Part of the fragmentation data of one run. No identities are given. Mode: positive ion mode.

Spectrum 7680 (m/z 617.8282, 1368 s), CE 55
60.0760 (887) 114.9063 (803) 398.0377 (999) 574.2275 (980)

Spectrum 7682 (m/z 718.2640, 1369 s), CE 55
58.8314 (571) 60.6307 (706) 93.6510 (719) 118.7649 (806) 677.2305 (999)

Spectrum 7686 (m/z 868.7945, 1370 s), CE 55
68.1444 (711) 69.9680 (803) 79.7921 (999) 80.2311 (895) 91.3247 (873) 95.4691 (929) 222.5513 (958) 293.4389 (873)
322.7732 (889) 553.4725 (969)

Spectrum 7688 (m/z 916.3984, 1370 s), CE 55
67.0324 (881) 91.9847 (927) 139.9733 (770) 155.9082 (999) 338.8265 (824) 357.8745 (870)

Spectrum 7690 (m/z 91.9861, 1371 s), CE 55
62.7181 (999) 71.4003 (754) 81.2451 (784) 82.8744 (800) 90.1799 (943)

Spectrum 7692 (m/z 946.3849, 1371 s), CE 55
85.0584 (649) 86.8862 (778) 90.9860 (696) 114.0396 (722) 183.1961 (775) 183.7876 (771) 444.2219 (874) 599.6950 (999)
923.5095 (983)

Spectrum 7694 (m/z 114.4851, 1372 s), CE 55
55.0369 (999) 59.7243 (979) 71.6206 (904) 96.6101 (988)

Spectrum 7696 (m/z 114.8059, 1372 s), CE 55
50.8486 (779) 62.3164 (795) 98.0182 (999) 99.6507 (825)

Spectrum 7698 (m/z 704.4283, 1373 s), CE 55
167.7939 (833) 252.0311 (890) 421.0940 (867) 449.3376 (798) 590.6589 (999)

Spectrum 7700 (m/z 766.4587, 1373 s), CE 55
73.9790 (881) 201.1789 (942) 225.8288 (902) 290.3206 (923) 438.1578 (890) 507.1385 (955) 542.4227 (999)

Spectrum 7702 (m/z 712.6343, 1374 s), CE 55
58.2401 (698) 61.4686 (670) 176.2301 (874) 278.8988 (974) 464.3022 (921) 675.8379 (999)

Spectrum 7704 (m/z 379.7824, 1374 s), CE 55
73.9979 (747) 112.8604 (778) 293.2761 (974) 323.6694 (999)

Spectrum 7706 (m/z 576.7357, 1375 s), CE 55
60.0557 (802) 67.0490 (683) 279.9968 (842) 303.0293 (976) 500.1984 (999)

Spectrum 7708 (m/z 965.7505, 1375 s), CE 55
78.3447 (657) 80.6787 (766) 91.9850 (764) 110.6660 (667) 125.2333 (761) 140.4837 (783) 238.6505 (728) 423.5775 (897)
625.6868 (999) 768.8847 (810)

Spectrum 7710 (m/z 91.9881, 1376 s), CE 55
51.9534 (915) 57.6464 (930) 70.9090 (999) 80.6235 (977)

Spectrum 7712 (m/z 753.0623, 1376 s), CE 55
57.0280 (664) 106.0084 (789) 153.8148 (827) 225.8820 (999)

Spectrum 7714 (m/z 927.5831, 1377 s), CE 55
88.0889 (839) 134.8860 (724) 198.2501 (924) 428.8610 (807) 432.1005 (999) 447.4646 (790) 910.1771 (924)

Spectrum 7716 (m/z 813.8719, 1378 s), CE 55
56.9280 (625) 79.9853 (686) 87.0049 (768) 113.0143 (792) 393.2835 (833) 527.1843 (999) 570.7456 (988) 625.8091 (945)
781.9750 (824)

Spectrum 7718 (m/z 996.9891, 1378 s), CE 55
80.0104 (698) 87.0543 (735) 100.0881 (776) 105.0459 (993) 152.0956 (835) 398.3188 (999) 531.2194 (849)

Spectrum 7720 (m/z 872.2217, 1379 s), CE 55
61.8886 (745) 62.0356 (850) 300.7826 (763) 384.0369 (807) 391.3074 (945) 476.5597 (816) 594.3443 (848) 684.7783 (828)
771.4748 (999)

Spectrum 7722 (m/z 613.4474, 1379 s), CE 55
80.8534 (999) 87.1576 (880) 141.2386 (760) 142.4627 (787) 175.6464 (912) 450.7784 (847)

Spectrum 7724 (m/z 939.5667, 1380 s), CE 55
203.9776 (822) 224.1757 (999) 773.8899 (949) 834.6435 (928) 854.1954 (925)

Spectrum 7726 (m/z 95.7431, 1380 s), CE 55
51.9477 (760) 61.0506 (847) 67.2567 (999) 69.4950 (978)

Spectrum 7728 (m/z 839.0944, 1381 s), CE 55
96.0737 (999) 197.0388 (785) 289.0447 (784) 466.0136 (772) 584.5898 (859)

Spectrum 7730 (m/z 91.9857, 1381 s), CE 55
77.2060 (870) 84.2119 (953) 84.8103 (926) 87.8064 (999) 88.3466 (991)

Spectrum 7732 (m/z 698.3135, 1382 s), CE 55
77.8720 (795) 86.9234 (876) 151.9400 (835) 599.4090 (999)

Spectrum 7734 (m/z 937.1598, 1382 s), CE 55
130.9037 (839) 321.0891 (940) 423.1144 (893) 446.9463 (856) 464.8633 (999) 502.3351 (907) 533.4080 (823) 542.4838 (772)
673.8282 (818) 694.2286 (909)

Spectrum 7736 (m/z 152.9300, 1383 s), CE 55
50.3774 (915) 63.8209 (858) 68.1929 (758) 88.3119 (863) 97.9539 (999) 108.5516 (978) 120.1981 (816) 135.8330 (925)

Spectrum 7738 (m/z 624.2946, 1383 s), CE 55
55.9337 (633) 163.0085 (783) 224.8902 (897) 268.9616 (803) 304.8048 (755) 416.7095 (869) 455.7729 (994) 573.1412 (999)

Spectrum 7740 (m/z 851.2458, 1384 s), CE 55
196.2015 (985) 293.3041 (986) 379.3406 (999) 484.3718 (901) 544.3843 (919)

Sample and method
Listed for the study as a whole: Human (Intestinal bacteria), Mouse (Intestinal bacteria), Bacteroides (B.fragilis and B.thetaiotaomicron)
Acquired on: Thermo Q-Exactive HF
Study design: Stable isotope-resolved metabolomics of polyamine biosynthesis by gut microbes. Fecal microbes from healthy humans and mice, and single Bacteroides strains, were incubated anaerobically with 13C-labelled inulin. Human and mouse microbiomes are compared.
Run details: method: Fmoc-derivatization-LC-HRMS; treatment: 13C-labelled inulin tracer; material: microbial cells; time: 24 h
Study: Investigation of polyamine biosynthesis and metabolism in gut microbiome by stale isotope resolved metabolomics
